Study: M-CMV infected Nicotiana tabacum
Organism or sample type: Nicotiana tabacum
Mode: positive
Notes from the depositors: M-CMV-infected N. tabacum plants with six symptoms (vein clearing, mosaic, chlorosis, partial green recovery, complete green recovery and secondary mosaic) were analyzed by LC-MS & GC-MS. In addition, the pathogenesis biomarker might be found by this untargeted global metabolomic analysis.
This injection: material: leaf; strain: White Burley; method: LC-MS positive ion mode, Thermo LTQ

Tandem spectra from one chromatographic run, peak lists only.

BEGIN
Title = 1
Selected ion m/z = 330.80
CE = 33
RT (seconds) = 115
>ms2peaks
mass=166.06;height=999
mass=120.00;height=104
END

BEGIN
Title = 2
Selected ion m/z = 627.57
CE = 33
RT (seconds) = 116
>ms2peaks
mass=596.55;height=58
mass=584.52;height=151
mass=571.59;height=267
mass=570.47;height=844
mass=545.52;height=252
mass=544.47;height=682
mass=465.56;height=56
mass=220.16;height=85
mass=219.18;height=999
mass=188.14;height=100
END

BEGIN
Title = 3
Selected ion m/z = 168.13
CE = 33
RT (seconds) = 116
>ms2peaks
mass=150.02;height=55
mass=121.99;height=39
mass=121.04;height=999
mass=120.06;height=201
END

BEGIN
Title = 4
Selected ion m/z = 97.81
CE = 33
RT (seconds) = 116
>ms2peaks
mass=97.85;height=999
mass=68.76;height=20
mass=54.91;height=15
END

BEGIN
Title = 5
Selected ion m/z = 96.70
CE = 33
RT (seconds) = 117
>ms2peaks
mass=96.95;height=999
mass=95.89;height=390
END

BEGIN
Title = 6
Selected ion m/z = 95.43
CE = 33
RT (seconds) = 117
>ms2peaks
mass=77.93;height=999
mass=76.95;height=467
END

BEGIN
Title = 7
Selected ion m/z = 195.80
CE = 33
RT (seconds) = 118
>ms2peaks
mass=181.81;height=53
mass=179.01;height=38
mass=177.98;height=50
mass=177.01;height=57
mass=163.89;height=999
mass=163.11;height=191
mass=150.03;height=87
END

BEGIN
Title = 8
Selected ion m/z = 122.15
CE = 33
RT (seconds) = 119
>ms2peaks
mass=121.87;height=305
mass=104.95;height=999
END

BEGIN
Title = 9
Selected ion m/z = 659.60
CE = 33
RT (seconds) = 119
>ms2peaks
mass=628.57;height=285
mass=627.50;height=999
mass=219.17;height=91
END

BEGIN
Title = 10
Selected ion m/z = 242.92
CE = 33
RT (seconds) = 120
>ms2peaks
mass=121.92;height=999
mass=105.00;height=47
END

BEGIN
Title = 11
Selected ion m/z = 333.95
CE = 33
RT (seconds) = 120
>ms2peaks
mass=316.61;height=107
mass=155.00;height=999
mass=137.02;height=70
END

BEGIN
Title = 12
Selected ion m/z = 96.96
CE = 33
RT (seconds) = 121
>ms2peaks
mass=96.82;height=999
mass=69.02;height=4
END

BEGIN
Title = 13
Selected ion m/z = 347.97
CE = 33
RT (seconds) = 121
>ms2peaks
mass=330.80;height=294
mass=313.20;height=74
mass=180.05;height=97
mass=168.98;height=999
END

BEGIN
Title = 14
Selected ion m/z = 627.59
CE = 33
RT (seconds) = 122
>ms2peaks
mass=596.51;height=80
mass=584.58;height=192
mass=571.44;height=329
mass=570.47;height=956
mass=545.41;height=257
mass=544.46;height=766
mass=465.46;height=65
mass=220.16;height=90
mass=219.03;height=999
mass=188.13;height=104
END

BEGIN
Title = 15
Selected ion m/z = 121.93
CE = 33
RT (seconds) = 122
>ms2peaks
mass=121.98;height=260
mass=104.91;height=999
END

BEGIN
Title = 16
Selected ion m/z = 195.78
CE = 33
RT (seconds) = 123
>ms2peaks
mass=181.85;height=46
mass=179.02;height=45
mass=177.92;height=67
mass=177.03;height=93
mass=163.94;height=999
mass=163.17;height=214
mass=133.03;height=80
mass=122.03;height=68
mass=88.98;height=68
END

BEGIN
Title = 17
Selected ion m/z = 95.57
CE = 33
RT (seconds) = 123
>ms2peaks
mass=95.86;height=800
mass=94.82;height=999
END

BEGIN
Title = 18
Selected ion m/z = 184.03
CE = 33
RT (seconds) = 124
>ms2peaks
mass=166.86;height=999
mass=165.16;height=31
mass=124.00;height=199
END

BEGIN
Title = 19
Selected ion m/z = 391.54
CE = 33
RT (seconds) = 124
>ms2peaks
mass=334.29;height=48
mass=308.29;height=47
mass=279.07;height=95
mass=220.23;height=106
mass=219.18;height=999
mass=188.14;height=90
mass=167.01;height=82
mass=163.09;height=44
mass=162.03;height=146
mass=148.95;height=324
END

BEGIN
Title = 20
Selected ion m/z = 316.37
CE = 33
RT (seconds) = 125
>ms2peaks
mass=260.22;height=48
mass=217.17;height=109
mass=216.01;height=999
mass=184.29;height=42
mass=176.05;height=136
mass=159.16;height=31
END

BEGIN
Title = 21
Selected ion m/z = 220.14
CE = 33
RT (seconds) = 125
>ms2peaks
mass=202.08;height=999
mass=184.07;height=244
mass=174.14;height=41
mass=115.98;height=33
mass=89.87;height=341
END

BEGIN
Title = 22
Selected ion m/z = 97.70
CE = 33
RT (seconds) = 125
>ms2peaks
mass=98.00;height=999
mass=68.95;height=36
END

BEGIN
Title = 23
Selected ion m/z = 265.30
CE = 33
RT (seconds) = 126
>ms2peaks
mass=249.21;height=110
mass=248.21;height=999
mass=206.08;height=217
mass=178.09;height=69
mass=177.04;height=683
mass=152.11;height=87
mass=114.94;height=95
mass=113.92;height=148
mass=89.02;height=51
END

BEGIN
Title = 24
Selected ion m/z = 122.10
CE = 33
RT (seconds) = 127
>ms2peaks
mass=121.90;height=293
mass=104.89;height=999
END

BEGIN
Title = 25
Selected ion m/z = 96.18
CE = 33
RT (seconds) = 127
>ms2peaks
mass=95.85;height=999
mass=94.88;height=809
END

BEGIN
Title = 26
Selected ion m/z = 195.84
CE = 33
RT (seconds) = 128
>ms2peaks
mass=181.84;height=41
mass=178.12;height=46
mass=177.03;height=37
mass=163.87;height=999
END

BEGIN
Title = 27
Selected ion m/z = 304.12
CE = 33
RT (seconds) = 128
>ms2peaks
mass=286.74;height=999
mass=203.02;height=49
mass=199.05;height=175
END

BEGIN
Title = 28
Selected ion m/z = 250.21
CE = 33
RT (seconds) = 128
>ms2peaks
mass=83.96;height=999
END

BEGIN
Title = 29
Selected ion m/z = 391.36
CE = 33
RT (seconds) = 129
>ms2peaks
mass=334.42;height=51
mass=308.41;height=45
mass=279.06;height=79
mass=220.23;height=130
mass=219.07;height=999
mass=188.05;height=84
mass=166.90;height=69
mass=163.08;height=37
mass=162.01;height=157
mass=148.95;height=309
END

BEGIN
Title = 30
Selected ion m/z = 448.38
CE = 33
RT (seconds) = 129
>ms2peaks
mass=431.24;height=262
mass=430.34;height=653
mass=407.23;height=111
mass=406.29;height=508
mass=319.31;height=368
mass=302.24;height=261
mass=301.29;height=803
mass=284.21;height=390
mass=260.26;height=160
mass=259.12;height=999
END

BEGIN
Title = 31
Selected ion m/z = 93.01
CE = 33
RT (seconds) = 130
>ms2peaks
mass=92.92;height=999
mass=74.88;height=66
mass=64.09;height=6
mass=60.78;height=25
END

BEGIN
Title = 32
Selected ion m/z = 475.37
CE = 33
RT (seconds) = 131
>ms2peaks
mass=458.36;height=277
mass=457.36;height=246
mass=440.32;height=40
mass=422.37;height=45
mass=344.24;height=525
mass=260.17;height=999
mass=243.14;height=275
mass=242.16;height=539
mass=216.09;height=142
mass=197.15;height=50
END

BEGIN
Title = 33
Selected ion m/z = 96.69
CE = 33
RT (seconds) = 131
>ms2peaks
mass=96.92;height=999
mass=68.90;height=11
END

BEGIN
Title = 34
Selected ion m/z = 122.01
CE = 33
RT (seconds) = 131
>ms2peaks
mass=122.02;height=369
mass=104.98;height=999
END

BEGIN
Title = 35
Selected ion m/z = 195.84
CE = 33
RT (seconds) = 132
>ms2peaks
mass=181.75;height=45
mass=177.99;height=58
mass=177.00;height=43
mass=163.91;height=999
mass=162.97;height=111
END

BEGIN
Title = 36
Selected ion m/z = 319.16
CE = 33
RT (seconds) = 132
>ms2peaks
mass=303.30;height=67
mass=302.23;height=360
mass=301.42;height=251
mass=285.08;height=64
mass=284.13;height=504
mass=278.32;height=130
mass=277.27;height=999
END

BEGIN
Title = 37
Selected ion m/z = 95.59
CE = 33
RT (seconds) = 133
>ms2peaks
mass=95.83;height=836
mass=94.87;height=999
END

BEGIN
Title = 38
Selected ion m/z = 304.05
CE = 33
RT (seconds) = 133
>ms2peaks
mass=286.78;height=999
mass=285.37;height=38
mass=203.16;height=40
mass=199.05;height=180
mass=184.98;height=87
mass=140.90;height=39
END

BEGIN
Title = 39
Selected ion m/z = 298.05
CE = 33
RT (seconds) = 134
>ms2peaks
mass=280.90;height=999
mass=280.26;height=183
mass=162.97;height=87
END

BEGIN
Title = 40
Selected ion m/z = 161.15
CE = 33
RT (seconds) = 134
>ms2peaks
mass=144.00;height=999
END

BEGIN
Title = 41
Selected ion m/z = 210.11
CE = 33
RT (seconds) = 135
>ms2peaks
mass=193.11;height=426
mass=192.14;height=999
mass=191.17;height=288
END

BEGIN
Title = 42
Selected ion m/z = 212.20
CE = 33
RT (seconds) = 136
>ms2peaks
mass=195.04;height=71
mass=193.99;height=634
mass=193.08;height=999
mass=192.00;height=285
END

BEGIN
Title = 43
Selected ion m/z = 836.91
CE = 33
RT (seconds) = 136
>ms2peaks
mass=820.97;height=314
mass=819.44;height=294
mass=818.32;height=999
mass=817.47;height=321
mass=804.64;height=634
mass=750.88;height=339
mass=708.32;height=324
mass=628.41;height=556
mass=627.42;height=572
mass=419.10;height=484
END

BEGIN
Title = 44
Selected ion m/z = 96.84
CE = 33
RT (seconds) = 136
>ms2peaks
mass=96.89;height=999
mass=95.89;height=529
END

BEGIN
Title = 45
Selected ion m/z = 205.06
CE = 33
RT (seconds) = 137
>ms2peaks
mass=188.06;height=999
END

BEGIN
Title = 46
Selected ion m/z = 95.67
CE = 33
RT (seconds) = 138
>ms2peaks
mass=95.93;height=915
mass=94.85;height=999
END

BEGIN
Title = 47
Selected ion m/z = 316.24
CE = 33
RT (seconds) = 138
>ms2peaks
mass=255.11;height=35
mass=184.24;height=89
mass=128.02;height=45
mass=123.14;height=303
mass=103.06;height=45
mass=102.04;height=999
END

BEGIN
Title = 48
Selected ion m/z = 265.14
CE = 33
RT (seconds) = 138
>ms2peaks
mass=249.15;height=58
mass=248.08;height=999
mass=206.16;height=179
mass=177.03;height=499
mass=151.96;height=72
mass=114.98;height=77
mass=113.88;height=113
mass=89.06;height=32
END

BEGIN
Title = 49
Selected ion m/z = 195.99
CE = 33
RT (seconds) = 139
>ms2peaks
mass=181.68;height=54
mass=179.03;height=32
mass=178.07;height=37
mass=177.10;height=34
mass=163.97;height=999
mass=163.16;height=100
END

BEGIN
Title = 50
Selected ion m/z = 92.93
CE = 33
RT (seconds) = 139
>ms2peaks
mass=92.86;height=999
mass=91.25;height=40
mass=74.93;height=45
mass=74.01;height=9
mass=60.64;height=17
mass=60.00;height=8
mass=57.26;height=14
END

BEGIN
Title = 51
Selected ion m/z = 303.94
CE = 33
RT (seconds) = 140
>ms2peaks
mass=286.81;height=999
mass=286.03;height=52
mass=285.34;height=47
mass=198.99;height=240
mass=111.03;height=32
END

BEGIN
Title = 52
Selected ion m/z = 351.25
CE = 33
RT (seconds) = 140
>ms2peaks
mass=335.19;height=35
mass=334.21;height=539
mass=333.39;height=499
mass=316.16;height=116
mass=288.12;height=43
mass=280.22;height=36
mass=185.95;height=999
mass=168.99;height=178
mass=165.93;height=31
mass=141.03;height=31
END

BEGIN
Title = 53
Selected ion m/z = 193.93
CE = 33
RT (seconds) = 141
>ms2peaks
mass=176.71;height=999
mass=175.02;height=71
mass=162.06;height=227
mass=160.94;height=45
mass=159.08;height=311
mass=134.95;height=56
END

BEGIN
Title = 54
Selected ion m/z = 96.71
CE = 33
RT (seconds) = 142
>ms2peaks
mass=96.91;height=999
mass=68.99;height=10
mass=54.97;height=9
END

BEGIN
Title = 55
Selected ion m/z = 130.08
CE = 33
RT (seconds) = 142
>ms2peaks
mass=129.98;height=999
mass=74.04;height=27
END

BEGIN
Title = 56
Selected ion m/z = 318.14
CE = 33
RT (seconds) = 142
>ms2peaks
mass=300.91;height=701
mass=283.03;height=32
mass=265.03;height=999
mass=247.18;height=605
mass=229.19;height=334
mass=205.04;height=713
mass=186.96;height=168
mass=180.17;height=71
mass=179.10;height=51
mass=121.03;height=51
END

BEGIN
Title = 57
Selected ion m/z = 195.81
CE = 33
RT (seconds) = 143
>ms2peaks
mass=181.87;height=39
mass=178.01;height=38
mass=177.05;height=31
mass=163.90;height=999
END

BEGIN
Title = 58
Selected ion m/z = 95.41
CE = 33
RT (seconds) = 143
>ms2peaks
mass=93.78;height=999
END

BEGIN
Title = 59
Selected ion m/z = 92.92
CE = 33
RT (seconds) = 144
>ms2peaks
mass=92.92;height=999
mass=90.88;height=13
mass=75.04;height=13
mass=72.06;height=7
mass=60.97;height=14
END

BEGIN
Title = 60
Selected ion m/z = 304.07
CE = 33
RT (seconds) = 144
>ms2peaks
mass=286.87;height=999
mass=199.00;height=188
END

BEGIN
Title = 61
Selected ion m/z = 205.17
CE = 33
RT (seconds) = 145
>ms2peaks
mass=187.88;height=88
mass=187.02;height=999
mass=186.08;height=472
mass=174.11;height=35
mass=169.89;height=305
mass=169.01;height=84
mass=158.07;height=31
mass=149.05;height=41
END

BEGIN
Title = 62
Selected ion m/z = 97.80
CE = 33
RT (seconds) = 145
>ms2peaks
mass=97.88;height=999
mass=68.87;height=30
END

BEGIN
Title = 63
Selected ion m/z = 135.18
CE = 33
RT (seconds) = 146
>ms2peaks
mass=135.13;height=305
mass=89.03;height=999
END

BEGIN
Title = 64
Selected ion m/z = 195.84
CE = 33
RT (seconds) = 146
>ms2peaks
mass=181.68;height=66
mass=177.94;height=51
mass=177.07;height=55
mass=163.91;height=999
mass=162.97;height=125
END

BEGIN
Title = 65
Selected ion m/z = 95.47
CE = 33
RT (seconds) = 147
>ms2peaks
mass=95.87;height=822
mass=94.94;height=999
END

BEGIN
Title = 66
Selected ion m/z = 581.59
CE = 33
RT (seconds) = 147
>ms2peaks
mass=566.77;height=115
mass=566.07;height=56
mass=560.75;height=72
mass=559.85;height=110
mass=554.11;height=118
mass=553.25;height=859
mass=541.19;height=166
mass=540.17;height=999
mass=220.21;height=80
mass=219.18;height=381
END

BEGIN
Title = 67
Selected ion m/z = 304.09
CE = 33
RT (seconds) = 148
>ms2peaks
mass=286.97;height=999
mass=286.29;height=216
mass=285.42;height=43
mass=225.10;height=80
mass=198.99;height=226
END

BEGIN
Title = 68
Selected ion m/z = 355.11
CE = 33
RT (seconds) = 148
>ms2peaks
mass=193.06;height=999
END

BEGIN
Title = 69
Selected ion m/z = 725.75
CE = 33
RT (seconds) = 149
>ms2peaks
mass=709.54;height=258
mass=708.53;height=699
mass=706.41;height=305
mass=645.67;height=227
mass=594.37;height=534
mass=564.41;height=451
mass=562.13;height=999
mass=561.27;height=353
mass=400.34;height=420
mass=399.32;height=253
END

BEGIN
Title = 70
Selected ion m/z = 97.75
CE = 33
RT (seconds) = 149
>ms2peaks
mass=97.89;height=999
mass=68.94;height=46
mass=54.75;height=20
END

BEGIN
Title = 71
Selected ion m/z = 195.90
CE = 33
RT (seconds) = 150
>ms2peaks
mass=181.86;height=41
mass=178.17;height=37
mass=177.13;height=40
mass=163.94;height=999
mass=163.17;height=139
END

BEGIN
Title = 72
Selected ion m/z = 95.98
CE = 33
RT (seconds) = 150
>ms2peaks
mass=95.90;height=906
mass=94.96;height=999
END

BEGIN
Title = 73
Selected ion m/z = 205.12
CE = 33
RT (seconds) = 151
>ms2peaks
mass=188.03;height=75
mass=187.11;height=999
mass=186.05;height=479
mass=173.98;height=36
mass=169.98;height=308
mass=168.98;height=78
mass=149.01;height=36
END

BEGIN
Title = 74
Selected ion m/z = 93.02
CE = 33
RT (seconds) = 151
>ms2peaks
mass=92.98;height=999
mass=74.72;height=37
mass=60.89;height=18
mass=60.00;height=8
END

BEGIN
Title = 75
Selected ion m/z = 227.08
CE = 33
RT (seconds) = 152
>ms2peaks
mass=209.16;height=33
mass=113.88;height=999
END

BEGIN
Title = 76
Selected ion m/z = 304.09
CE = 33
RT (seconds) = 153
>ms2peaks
mass=286.92;height=999
mass=286.22;height=177
mass=268.72;height=746
mass=199.17;height=202
mass=198.07;height=136
mass=160.91;height=68
mass=109.09;height=82
mass=107.06;height=432
END

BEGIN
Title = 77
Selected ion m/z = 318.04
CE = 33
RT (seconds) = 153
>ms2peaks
mass=300.89;height=387
mass=300.09;height=76
mass=180.15;height=57
mass=138.95;height=999
mass=120.93;height=33
END

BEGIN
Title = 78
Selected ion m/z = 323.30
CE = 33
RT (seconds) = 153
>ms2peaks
mass=305.16;height=33
mass=204.08;height=38
mass=203.00;height=547
mass=186.12;height=38
mass=185.05;height=999
mass=161.03;height=102
END

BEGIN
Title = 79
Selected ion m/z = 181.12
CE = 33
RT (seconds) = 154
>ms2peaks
mass=164.00;height=658
mass=162.97;height=456
mass=162.10;height=97
mass=153.14;height=62
mass=149.02;height=218
mass=135.97;height=319
mass=134.95;height=250
mass=133.99;height=999
mass=132.98;height=560
mass=122.01;height=293
END

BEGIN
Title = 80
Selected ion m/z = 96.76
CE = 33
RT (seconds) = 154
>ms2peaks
mass=96.87;height=999
mass=68.90;height=8
END

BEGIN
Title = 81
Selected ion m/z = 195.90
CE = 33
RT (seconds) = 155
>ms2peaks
mass=181.96;height=34
mass=178.06;height=48
mass=177.05;height=41
mass=163.87;height=999
mass=163.17;height=173
END

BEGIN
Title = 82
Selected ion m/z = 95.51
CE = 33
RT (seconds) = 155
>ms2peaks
mass=95.88;height=848
mass=94.89;height=999
END

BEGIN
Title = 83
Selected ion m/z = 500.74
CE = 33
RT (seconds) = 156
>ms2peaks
mass=479.13;height=212
mass=473.17;height=98
mass=472.17;height=999
mass=459.60;height=496
mass=458.99;height=677
mass=391.32;height=84
mass=219.15;height=407
mass=188.14;height=73
mass=163.13;height=144
mass=162.12;height=124
END

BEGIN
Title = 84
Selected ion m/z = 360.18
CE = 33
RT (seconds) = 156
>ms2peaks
mass=325.16;height=113
mass=198.12;height=71
mass=181.05;height=999
mass=162.89;height=651
END

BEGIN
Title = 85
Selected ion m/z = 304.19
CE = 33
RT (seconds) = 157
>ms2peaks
mass=286.83;height=999
mass=199.06;height=146
END

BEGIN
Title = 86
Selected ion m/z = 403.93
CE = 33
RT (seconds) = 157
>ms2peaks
mass=386.64;height=36
mass=225.08;height=999
mass=207.01;height=241
mass=180.20;height=45
END

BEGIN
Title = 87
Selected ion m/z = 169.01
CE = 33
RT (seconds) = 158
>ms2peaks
mass=151.05;height=999
END

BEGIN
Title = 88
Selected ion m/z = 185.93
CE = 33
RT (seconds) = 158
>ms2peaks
mass=169.08;height=999
mass=168.12;height=80
mass=167.02;height=256
mass=157.00;height=49
mass=139.04;height=32
mass=110.94;height=64
mass=109.87;height=530
END

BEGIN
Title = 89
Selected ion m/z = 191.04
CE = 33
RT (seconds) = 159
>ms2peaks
mass=191.19;height=124
mass=173.98;height=230
mass=172.89;height=999
mass=172.24;height=196
mass=163.13;height=52
mass=160.89;height=298
mass=158.92;height=60
mass=154.40;height=52
mass=148.20;height=39
END

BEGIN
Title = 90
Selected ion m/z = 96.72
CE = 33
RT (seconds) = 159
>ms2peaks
mass=96.99;height=999
mass=95.83;height=316
END

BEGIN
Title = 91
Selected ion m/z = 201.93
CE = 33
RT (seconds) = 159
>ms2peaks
mass=185.15;height=999
mass=184.13;height=214
mass=183.01;height=109
mass=173.95;height=67
mass=173.05;height=36
mass=159.05;height=84
mass=155.97;height=46
mass=155.26;height=49
mass=144.96;height=108
mass=101.96;height=60
END

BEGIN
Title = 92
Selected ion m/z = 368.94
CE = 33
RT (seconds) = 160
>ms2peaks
mass=185.03;height=999
mass=110.06;height=47
END

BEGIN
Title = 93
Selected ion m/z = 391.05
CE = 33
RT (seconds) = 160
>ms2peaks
mass=207.05;height=999
END

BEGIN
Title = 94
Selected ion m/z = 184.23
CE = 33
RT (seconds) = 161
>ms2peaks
mass=166.99;height=361
mass=165.98;height=43
mass=109.88;height=999
mass=108.84;height=109
END

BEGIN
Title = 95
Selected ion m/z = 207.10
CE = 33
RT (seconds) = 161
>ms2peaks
mass=192.00;height=174
mass=189.94;height=191
mass=189.08;height=999
mass=188.11;height=808
mass=174.98;height=104
mass=174.05;height=623
mass=171.11;height=271
mass=149.95;height=111
mass=149.00;height=94
mass=100.12;height=104
END

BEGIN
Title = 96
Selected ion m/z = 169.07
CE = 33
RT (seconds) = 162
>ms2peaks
mass=150.92;height=999
mass=149.91;height=226
END

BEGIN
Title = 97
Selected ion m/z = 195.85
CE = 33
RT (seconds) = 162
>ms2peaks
mass=181.83;height=49
mass=179.05;height=30
mass=178.00;height=52
mass=176.98;height=48
mass=163.97;height=999
mass=163.13;height=148
END

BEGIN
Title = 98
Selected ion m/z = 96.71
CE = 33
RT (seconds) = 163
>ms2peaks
mass=96.91;height=999
mass=95.83;height=637
END

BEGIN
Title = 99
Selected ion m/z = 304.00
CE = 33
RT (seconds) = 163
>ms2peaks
mass=286.96;height=999
mass=286.31;height=171
mass=285.32;height=49
mass=271.03;height=32
mass=198.93;height=202
END

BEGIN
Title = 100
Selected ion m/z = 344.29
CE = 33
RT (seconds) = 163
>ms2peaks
mass=327.13;height=999
END

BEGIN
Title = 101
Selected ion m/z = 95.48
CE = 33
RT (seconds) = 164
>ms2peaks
mass=95.96;height=822
mass=94.88;height=999
END

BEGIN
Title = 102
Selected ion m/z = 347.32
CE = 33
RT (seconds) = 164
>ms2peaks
mass=330.24;height=266
mass=329.20;height=999
mass=328.19;height=114
mass=311.31;height=130
END

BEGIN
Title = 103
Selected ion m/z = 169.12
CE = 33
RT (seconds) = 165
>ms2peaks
mass=151.93;height=166
mass=150.98;height=999
mass=150.01;height=297
mass=141.18;height=69
END

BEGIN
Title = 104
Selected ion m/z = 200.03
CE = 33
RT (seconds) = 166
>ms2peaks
mass=182.92;height=104
mass=153.88;height=999
END

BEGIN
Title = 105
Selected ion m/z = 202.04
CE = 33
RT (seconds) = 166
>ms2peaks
mass=185.04;height=88
mass=184.02;height=39
mass=156.00;height=999
mass=155.02;height=244
mass=153.97;height=48
END

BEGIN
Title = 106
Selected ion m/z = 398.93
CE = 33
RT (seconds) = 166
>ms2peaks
mass=199.95;height=999
mass=154.04;height=132
END

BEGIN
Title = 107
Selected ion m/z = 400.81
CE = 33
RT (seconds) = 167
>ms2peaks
mass=288.35;height=42
mass=202.04;height=50
mass=201.01;height=869
mass=200.01;height=999
mass=155.02;height=79
mass=153.96;height=113
END

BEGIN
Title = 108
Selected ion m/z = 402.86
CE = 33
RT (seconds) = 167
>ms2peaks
mass=288.23;height=129
mass=270.38;height=50
mass=203.08;height=788
mass=202.04;height=979
mass=201.14;height=999
mass=200.06;height=923
mass=156.94;height=81
mass=155.90;height=115
mass=154.90;height=91
mass=154.01;height=110
END

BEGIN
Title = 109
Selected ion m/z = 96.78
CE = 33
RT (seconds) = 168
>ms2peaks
mass=96.94;height=999
mass=95.93;height=347
END

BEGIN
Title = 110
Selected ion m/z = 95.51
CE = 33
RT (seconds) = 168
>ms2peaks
mass=95.88;height=387
mass=94.94;height=999
END

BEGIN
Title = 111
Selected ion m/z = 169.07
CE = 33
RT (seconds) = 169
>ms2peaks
mass=151.91;height=830
mass=150.98;height=999
mass=150.14;height=428
mass=141.08;height=89
END

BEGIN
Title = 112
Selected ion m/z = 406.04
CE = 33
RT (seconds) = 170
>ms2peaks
mass=388.96;height=66
mass=388.32;height=109
mass=374.27;height=129
mass=353.25;height=225
mass=317.99;height=46
mass=259.25;height=132
mass=244.05;height=280
mass=227.02;height=203
mass=175.13;height=999
mass=173.08;height=96
END

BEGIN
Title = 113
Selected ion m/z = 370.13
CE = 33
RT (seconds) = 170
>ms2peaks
mass=353.10;height=123
mass=352.50;height=41
mass=335.27;height=999
mass=177.01;height=30
END

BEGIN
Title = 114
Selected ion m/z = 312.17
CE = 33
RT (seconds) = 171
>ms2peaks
mass=294.94;height=999
mass=162.89;height=62
END

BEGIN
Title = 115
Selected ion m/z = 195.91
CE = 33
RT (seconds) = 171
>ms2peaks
mass=181.86;height=43
mass=177.93;height=49
mass=177.00;height=52
mass=163.88;height=999
mass=163.14;height=174
END

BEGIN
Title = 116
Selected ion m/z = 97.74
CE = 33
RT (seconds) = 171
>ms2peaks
mass=97.95;height=999
mass=68.86;height=36
mass=54.81;height=24
END

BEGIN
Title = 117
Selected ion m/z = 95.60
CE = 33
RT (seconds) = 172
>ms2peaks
mass=95.93;height=999
mass=66.91;height=10
END

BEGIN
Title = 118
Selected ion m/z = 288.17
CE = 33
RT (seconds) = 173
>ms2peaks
mass=270.90;height=999
mass=270.28;height=187
mass=252.87;height=908
mass=251.82;height=42
mass=235.12;height=167
mass=217.11;height=93
mass=180.05;height=86
mass=161.00;height=76
END
